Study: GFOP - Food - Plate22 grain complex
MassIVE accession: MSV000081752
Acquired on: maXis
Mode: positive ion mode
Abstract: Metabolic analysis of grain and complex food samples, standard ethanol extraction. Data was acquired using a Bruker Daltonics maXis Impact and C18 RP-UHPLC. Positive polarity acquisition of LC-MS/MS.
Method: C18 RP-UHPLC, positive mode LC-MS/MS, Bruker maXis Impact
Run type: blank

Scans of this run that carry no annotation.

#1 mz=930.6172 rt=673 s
mass:
87.046 157.118 417.258 475.291 533.326 591.366 649.417 650.404 707.459 708.460 765.491 928.647 930.618
rel. int.:
2 3 2 3 3 3 5 2 5 3 3 3 100

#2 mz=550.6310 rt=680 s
mass:
547.401 550.631
rel. int.:
3 100

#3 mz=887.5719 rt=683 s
mass:
239.093 355.072 531.240 549.256 559.239 591.260 592.201 592.265 593.273 608.263 609.270 610.272 611.276 869.558 870.576 887.562
rel. int.:
5 6 8 5 8 100 4 47 7 15 61 20 5 18 7 31

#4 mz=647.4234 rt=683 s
mass:
591.377 632.426 632.765 645.502 647.422
rel. int.:
6 17 5 7 100

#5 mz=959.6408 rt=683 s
mass:
99.082 200.122 417.242 475.292 533.322 592.380 649.424 765.503 766.493 901.729 957.659 959.638
rel. int.:
3 3 4 3 3 3 5 3 2 5 5 100

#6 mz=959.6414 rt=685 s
mass:
87.044 157.120 533.332 649.413 707.453 708.469 765.498 823.544 824.542 881.570 901.708 940.627 957.166 957.657 959.639
rel. int.:
3 2 4 2 4 2 3 2 2 2 3 2 2 4 100

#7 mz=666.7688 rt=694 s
mass:
665.467 666.770 667.107
rel. int.:
6 85 100

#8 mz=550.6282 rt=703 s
mass:
549.367 550.628
rel. int.:
4 100

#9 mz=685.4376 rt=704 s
mass:
670.783 685.436
rel. int.:
1 100

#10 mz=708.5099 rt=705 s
mass:
439.204 440.203 495.267 496.266 551.328 552.335 553.336 607.325 607.390 608.397 609.400 663.454 664.456 665.464 705.459 706.130
rel. int.:
9 5 74 26 99 34 8 6 92 43 7 100 49 8 7 7

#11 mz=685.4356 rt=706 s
mass:
685.435
rel. int.:
100

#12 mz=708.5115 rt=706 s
mass:
439.201 495.267 496.270 551.329 552.331 553.334 607.390 608.397 609.400 663.454 664.456 665.462
rel. int.:
12 69 25 99 30 6 100 42 13 85 46 10
